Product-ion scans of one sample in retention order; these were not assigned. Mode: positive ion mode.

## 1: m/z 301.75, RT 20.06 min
286.0624:100
147.0418:100
147.0384:82
147.0469:80
119.0837:76
289.0692:73
143.0836:72
169.0988:71
171.1166:65
131.0840:63

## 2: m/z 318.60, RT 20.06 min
119.0822:100
105.0707:84
135.0777:84
169.0988:82
145.0974:79
173.0928:78
133.0992:72
157.0990:68
109.0639:67
157.0955:64

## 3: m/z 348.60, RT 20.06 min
119.0822:100
145.1008:81
157.0990:78
123.0785:77
171.1147:75
107.0834:74
135.0793:72
187.1113:70
105.0678:70
143.0852:70

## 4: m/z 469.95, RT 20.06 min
437.1665:100
447.1947:74
443.1869:70
459.2030:69
463.1827:66
467.1978:65
461.2480:64
459.2241:63
149.0952:62
433.1748:60

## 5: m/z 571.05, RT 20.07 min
271.0607:100
271.0561:91
517.2856:66
543.2401:65
523.2353:63
531.2394:58
515.2505:57
513.2194:56
535.2366:55
521.2141:54

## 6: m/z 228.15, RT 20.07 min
204.1574:100
105.0693:15
119.0837:12
91.0536:12
202.1425:12
201.1357:11
205.1596:9
131.0840:8
143.0836:8
145.0991:8

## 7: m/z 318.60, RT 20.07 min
145.0974:100
105.0693:95
119.0853:86
119.0822:80
133.0992:76
173.0946:69
157.1025:69
169.0988:68
131.0840:67
123.0800:66

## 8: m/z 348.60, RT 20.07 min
119.0837:100
107.0834:83
105.0678:79
131.0840:74
159.1167:70
145.0991:67
135.0777:61
157.1008:60
171.1129:60
173.0946:58

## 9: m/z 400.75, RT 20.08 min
145.0974:100
107.0834:96
379.1993:96
379.2075:90
135.0793:88
119.0853:85
105.0693:81
133.1009:78
123.0785:78
379.2130:77

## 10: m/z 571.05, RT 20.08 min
271.0630:100
271.0561:80
557.2423:56
519.2065:48
531.2200:47
531.2136:47
519.1905:45
523.2064:43
537.2328:43
529.2351:42

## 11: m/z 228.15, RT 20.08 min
204.1574:100
202.1425:11
205.1617:10
201.1357:9
203.1477:5
105.0678:5

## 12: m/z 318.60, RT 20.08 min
145.0991:100
119.0837:99
105.0678:89
131.0856:84
143.0836:80
200.0660:79
159.1167:77
91.0523:76
157.0955:71
119.0868:70

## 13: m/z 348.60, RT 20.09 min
119.0822:100
107.0834:80
133.0976:65
145.0991:64
159.1132:61
157.0990:61
107.0863:59
173.0965:57
159.0795:55
143.0836:54

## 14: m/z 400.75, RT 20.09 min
133.0992:100
145.0991:90
135.0777:86
105.0693:83
379.1965:81
119.0837:79
375.1803:79
147.1168:78
161.0938:77
121.0991:77

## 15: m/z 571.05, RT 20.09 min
271.0584:100
271.0630:90
559.2557:30
531.2427:27
527.2540:26
543.2466:25
513.2640:25
513.2512:25
517.2761:24
519.2513:24

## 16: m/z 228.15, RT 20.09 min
204.1574:100
202.1425:12
201.1357:11
205.1596:9
203.1497:6

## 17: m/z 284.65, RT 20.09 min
105.0664:100
119.0837:92
157.0990:88
143.0836:84
159.1167:80
105.0693:79
145.0991:74
145.1025:74
171.1148:70
107.0849:69

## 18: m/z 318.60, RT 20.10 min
119.0822:100
173.0928:99
173.0965:96
157.0990:94
145.0991:88
171.1129:80
107.0849:79
131.0840:79
105.0678:77
105.0650:77

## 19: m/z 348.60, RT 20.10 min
107.0820:100
119.0853:97
105.0707:77
135.0809:77
93.0674:76
157.1008:76
133.0960:76
135.0777:74
161.0956:72
211.1101:71

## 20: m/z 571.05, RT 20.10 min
271.0584:100
523.2418:54
271.0515:49
531.2394:49
525.2508:49
271.0676:47
555.2292:44
529.2125:43
541.2688:42
559.2591:42

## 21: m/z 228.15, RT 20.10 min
204.1595:100
202.1425:14
201.1357:13
203.1497:8
205.1617:7

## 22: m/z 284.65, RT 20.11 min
105.0664:100
105.0693:94
119.0853:90
157.0972:83
91.0536:78
131.0856:77
119.0822:77
171.1148:75
145.0957:73
107.0849:68

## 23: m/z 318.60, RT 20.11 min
105.0678:100
119.0837:97
315.1559:96
148.0445:92
145.0974:83
131.0840:81
145.1008:81
183.1155:79
315.1933:78
157.1008:75

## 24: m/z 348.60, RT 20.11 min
105.0678:100
107.0834:98
119.0837:91
135.0793:88
145.0991:85
119.0807:83
197.1300:79
157.1008:72
121.0991:70
173.0946:69

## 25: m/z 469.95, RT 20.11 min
447.2244:100
165.0883:98
459.2030:86
459.2211:83
443.2076:82
205.1214:82
459.2121:80
461.2299:79
435.2255:78
165.0919:78

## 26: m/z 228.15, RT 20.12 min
204.1595:100
202.1425:20
201.1357:17
203.1477:9
203.1517:9
205.1637:7

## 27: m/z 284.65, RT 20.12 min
183.1136:100
105.0693:97
157.0990:95
143.0819:92
119.0837:92
133.0992:87
133.1025:83
171.1147:82
145.1025:81
145.0974:80

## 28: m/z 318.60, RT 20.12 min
119.0822:100
145.0991:93
157.1008:83
171.1147:79
169.1006:78
315.1883:77
157.1043:76
315.1584:75
145.0957:73
107.0820:70

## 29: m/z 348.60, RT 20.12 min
119.0822:100
161.0920:92
135.0777:85
133.1009:83
107.0834:81
173.0983:75
133.0976:75
159.1132:75
105.0664:74
157.1008:73

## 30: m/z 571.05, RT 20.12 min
271.0607:100
271.0561:86
531.2491:25
557.2722:22
517.2953:22
547.2559:21
539.2195:21
543.2106:21
523.2385:21
535.2692:20

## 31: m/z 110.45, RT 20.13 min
58.0642:100
55.9338:79
81.9367:78
59.0719:38
72.9369:36
57.9337:29
77.0371:28
91.0523:21
62.9278:18
56.9410:16

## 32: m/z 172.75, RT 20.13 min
165.0702:100
166.0764:38
91.0523:16
105.0678:12
115.0525:10
77.0371:8
167.0784:8
128.0621:8
129.0681:6
119.0837:6

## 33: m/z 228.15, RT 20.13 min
204.1595:100
202.1425:25
201.1357:21
203.1497:13
205.1617:7

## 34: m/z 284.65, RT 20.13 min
105.0693:100
143.0819:95
147.0793:94
119.0822:94
157.1008:85
119.0853:83
157.0972:81
131.0856:78
145.0974:75
159.1132:72

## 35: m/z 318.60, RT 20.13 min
157.0990:100
169.0988:87
315.1883:82
145.1008:81
105.0678:78
313.1751:78
119.0822:75
183.1155:74
131.0840:73
211.1080:70

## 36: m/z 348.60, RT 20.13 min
157.0990:100
145.0974:94
119.0837:94
121.0991:88
107.0834:86
133.0960:82
329.1730:78
133.1025:77
135.0793:77
105.0678:76

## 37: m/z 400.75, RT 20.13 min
201.0461:100
203.0437:28
202.0467:12
166.0782:9
166.0746:7
389.1630:5
119.0853:5
119.0822:4
165.0684:4
159.0795:4

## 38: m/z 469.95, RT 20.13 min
205.1194:100
205.1234:83
165.0901:81
454.2645:60
165.0865:55
165.0937:55
449.2307:48
454.2765:46
439.2119:46
443.1751:45

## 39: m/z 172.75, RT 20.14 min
165.0684:100
166.0764:38
91.0536:12
105.0678:10
115.0525:8
165.9769:7
128.0605:6
79.0537:6
129.0681:6
77.0359:5

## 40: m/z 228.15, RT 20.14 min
204.1594:100
202.1424:21
201.1357:18
203.1497:14
205.1616:7

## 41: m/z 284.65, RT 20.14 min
105.0693:100
143.0819:86
105.0664:76
145.0974:76
119.0822:67
157.0972:65
131.0839:62
171.1166:60
157.1007:59
183.1135:59

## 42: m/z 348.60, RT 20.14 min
119.0822:100
135.0760:96
119.0853:94
135.0809:91
145.0974:88
131.0856:87
161.0956:86
107.0834:82
329.1704:80
157.0990:77

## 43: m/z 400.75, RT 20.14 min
201.0461:100
203.0436:24
166.0746:12
202.0446:11
202.0506:10
166.0800:8
165.0684:5
389.1657:5
107.0849:4

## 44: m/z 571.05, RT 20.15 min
271.0606:100
539.2194:79
531.2361:75
271.0537:72
531.1908:69
519.2288:69
525.2443:69
531.2134:67
515.2441:66
513.2384:62

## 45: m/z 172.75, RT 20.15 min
165.0684:100
166.0764:32
91.0536:14
105.0678:11
115.0525:9
165.9769:8
119.0837:7
129.0681:6
167.0784:6
128.0605:6

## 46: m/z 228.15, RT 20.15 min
204.1594:100
202.1424:18
201.1357:17
203.1497:13
205.1616:8

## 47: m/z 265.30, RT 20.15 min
153.0154:100
157.0972:74
119.0837:68
131.0839:61
143.0835:60
105.0664:56
145.0990:54
143.0869:52
131.0807:51
105.0707:50

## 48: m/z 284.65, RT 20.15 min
145.0974:100
131.0839:94
105.0664:94
171.1147:85
105.0693:83
145.1007:82
119.0837:75
91.0536:73
157.1007:71
157.0972:71

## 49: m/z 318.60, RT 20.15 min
157.1007:100
133.0992:78
313.1850:78
119.0868:72
315.1583:72
107.0820:67
145.1007:67
105.0664:66
145.0974:62
169.0969:62

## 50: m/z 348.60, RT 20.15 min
105.0678:100
145.1007:97
109.0624:97
107.0834:96
157.0990:91
161.0920:89
119.0822:88
135.0793:87
145.0974:86
225.1286:85

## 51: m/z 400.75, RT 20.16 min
201.0441:100
203.0456:23
202.0486:12
166.0746:11
202.0446:10
166.0800:9
173.0928:5
135.0776:5
107.0820:5
119.0822:5

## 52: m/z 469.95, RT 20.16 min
205.1194:100
165.0901:87
445.1930:56
205.1254:56
447.2184:52
437.1929:51
135.0793:50
443.2194:49
457.2135:49
165.0864:47

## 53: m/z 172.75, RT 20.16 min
165.0684:100
166.0746:27
91.0523:25
165.9769:19
105.0678:18
165.9733:15
115.0525:14
119.0837:11
129.0681:11
77.0371:10

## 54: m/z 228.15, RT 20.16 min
204.1594:100
202.1424:13
201.1377:11
203.1497:11
205.1616:8

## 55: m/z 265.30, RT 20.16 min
119.0837:100
105.0664:87
143.0853:83
131.0824:76
107.0834:76
153.0171:66
171.1166:65
173.0928:65
145.0991:64
157.0972:63

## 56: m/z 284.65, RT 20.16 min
105.0693:100
119.0837:94
105.0664:82
131.0856:81
157.0990:79
173.0965:71
143.0836:68
107.0834:65
129.0681:61
133.0992:59

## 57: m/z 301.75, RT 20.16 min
143.0869:100
147.0435:98
119.0837:97
105.0664:84
145.0957:80
157.0990:80
91.0536:79
105.0693:78
145.0991:76
147.0401:74

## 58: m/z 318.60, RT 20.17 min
119.0822:100
157.1008:79
183.1155:77
145.1024:72
135.0793:70
119.0853:69
171.1147:68
187.1075:67
91.0523:65
131.0807:65

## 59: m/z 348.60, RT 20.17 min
119.0837:100
133.0992:87
145.0991:86
105.0678:84
157.0990:83
107.0849:82
159.1131:69
175.1100:69
187.1094:68
135.0777:66

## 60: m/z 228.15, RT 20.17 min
204.1574:100
201.1357:12
202.1424:12
203.1497:11
205.1616:8

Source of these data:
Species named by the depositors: Water
Method: in-house method, reversed-phase LC-HRMS
Material: river water passive sampler extract
